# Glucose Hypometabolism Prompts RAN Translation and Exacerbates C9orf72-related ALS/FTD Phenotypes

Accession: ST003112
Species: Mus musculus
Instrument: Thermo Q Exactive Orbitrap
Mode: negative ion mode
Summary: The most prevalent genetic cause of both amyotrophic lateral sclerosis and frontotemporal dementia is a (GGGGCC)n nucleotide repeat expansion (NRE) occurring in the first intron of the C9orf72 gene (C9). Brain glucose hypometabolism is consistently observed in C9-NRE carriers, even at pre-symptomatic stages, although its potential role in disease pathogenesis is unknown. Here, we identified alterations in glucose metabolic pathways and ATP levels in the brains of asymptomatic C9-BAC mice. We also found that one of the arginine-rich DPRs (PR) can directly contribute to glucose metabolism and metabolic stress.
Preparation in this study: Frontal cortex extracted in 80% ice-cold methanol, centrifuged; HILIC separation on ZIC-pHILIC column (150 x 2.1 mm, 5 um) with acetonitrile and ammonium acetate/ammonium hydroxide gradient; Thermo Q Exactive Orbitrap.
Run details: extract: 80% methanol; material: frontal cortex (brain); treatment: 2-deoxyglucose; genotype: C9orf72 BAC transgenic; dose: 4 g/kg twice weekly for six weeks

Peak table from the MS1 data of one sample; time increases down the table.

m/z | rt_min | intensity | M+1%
119.039 | 10.62 | 3.2e4 | -
191.039 | 10.62 | 3.1e4 | -
339.063 | 10.64 | 2.2e5 | -
232.979 | 10.64 | 1.7e5 | -
440.155 | 10.64 | 1.7e5 | -
361.045 | 10.64 | 1.2e5 | -
174.992 | 10.64 | 1.1e5 | -
223.798 | 10.64 | 9.6e4 | -
388.065 | 10.64 | 8.8e4 | -
221.800 | 10.64 | 7.7e4 | -
154.947 | 10.64 | 5.5e4 | -
387.078 | 10.64 | 4.3e4 | -
174.954 | 10.64 | 4.2e4 | -
213.026 | 10.64 | 3.3e4 | -
291.027 | 10.64 | 3.2e4 | -
94.980 | 10.67 | 3.7e5 | -
278.051 | 10.67 | 3.3e5 | -
125.900 | 10.67 | 2.9e5 | -
388.013 | 10.67 | 2.6e5 | -
296.052 | 10.67 | 1.1e5 | -
429.104 | 10.67 | 1.0e5 | -
321.130 | 10.67 | 9.7e4 | -
309.082 | 10.67 | 9.7e4 | -
295.078 | 10.67 | 7.3e4 | -
364.984 | 10.67 | 7.2e4 | -
225.796 | 10.67 | 5.6e4 | -
382.099 | 10.67 | 4.3e4 | -
166.054 | 10.67 | 4.1e4 | -
382.995 | 10.67 | 3.9e4 | -
113.061 | 10.67 | 3.9e4 | -
150.056 | 10.67 | 3.8e4 | -
179.045 | 10.67 | 3.8e4 | -
135.050 | 10.67 | 3.4e4 | -
215.046 | 10.67 | 3.3e4 | -
554.148 | 10.67 | 3.1e4 | -
142.020 | 10.69 | 8.6e4 | -
356.103 | 10.69 | 6.8e4 | -
451.086 | 10.69 | 6.3e4 | -
154.051 | 10.69 | 5.3e4 | -
186.039 | 10.69 | 4.7e4 | -
89.046 | 10.69 | 4.3e4 | -
190.051 | 10.71 | 8.9e4 | -
131.090 | 10.71 | 5.5e4 | -
272.007 | 10.73 | 1.5e5 | -
181.966 | 10.73 | 1.4e5 | -
203.020 | 10.73 | 4.0e4 | -
318.022 | 10.73 | 3.7e4 | -
169.062 | 10.73 | 3.6e4 | -
278.000 | 10.75 | 4.1e5 | -
286.912 | 10.75 | 2.5e5 | -
454.170 | 10.75 | 1.4e5 | -
257.054 | 10.75 | 1.2e5 | -
212.928 | 10.75 | 1.1e5 | -
232.924 | 10.75 | 7.8e4 | -
239.899 | 10.75 | 5.9e4 | -
274.004 | 10.75 | 5.2e4 | -
138.056 | 10.75 | 3.8e4 | -
209.934 | 10.77 | 3.9e5 | 12
131.082 | 10.77 | 3.6e5 | -
364.129 | 10.77 | 3.6e5 | -
165.019 | 10.77 | 3.5e5 | -
539.138 | 10.77 | 2.8e5 | 19
215.033 | 10.77 | 2.7e5 | -
181.038 | 10.77 | 2.2e5 | -
217.063 | 10.77 | 1.7e5 | -
314.881 | 10.77 | 1.5e5 | -
375.069 | 10.77 | 1.4e5 | -
269.013 | 10.77 | 1.3e5 | -
312.885 | 10.77 | 1.3e5 | -
330.918 | 10.77 | 1.2e5 | -
288.909 | 10.77 | 1.1e5 | -
332.059 | 10.77 | 1.0e5 | -
161.994 | 10.77 | 1.0e5 | -
216.013 | 10.77 | 9.9e4 | -
227.012 | 10.77 | 9.8e4 | -
197.808 | 10.77 | 9.8e4 | -
275.054 | 10.77 | 9.3e4 | -
285.986 | 10.77 | 8.8e4 | -
217.029 | 10.77 | 8.6e4 | -
155.065 | 10.77 | 8.3e4 | -
278.068 | 10.77 | 7.9e4 | -
292.084 | 10.77 | 7.5e4 | -
311.883 | 10.77 | 7.2e4 | -
298.068 | 10.77 | 7.0e4 | -
218.030 | 10.77 | 7.0e4 | -
299.103 | 10.77 | 6.6e4 | -
240.112 | 10.77 | 6.3e4 | -
281.027 | 10.77 | 5.9e4 | -
248.053 | 10.77 | 5.8e4 | -
521.127 | 10.77 | 5.8e4 | -
303.997 | 10.77 | 5.7e4 | -
169.098 | 10.77 | 5.6e4 | -
191.010 | 10.77 | 5.2e4 | -
212.987 | 10.77 | 4.5e4 | -
102.028 | 10.77 | 3.9e4 | -
86.025 | 10.77 | 3.6e4 | -
142.014 | 10.77 | 3.5e4 | -
371.974 | 10.77 | 3.4e4 | -
210.065 | 10.79 | 3.5e5 | -
140.012 | 10.79 | 2.8e5 | -
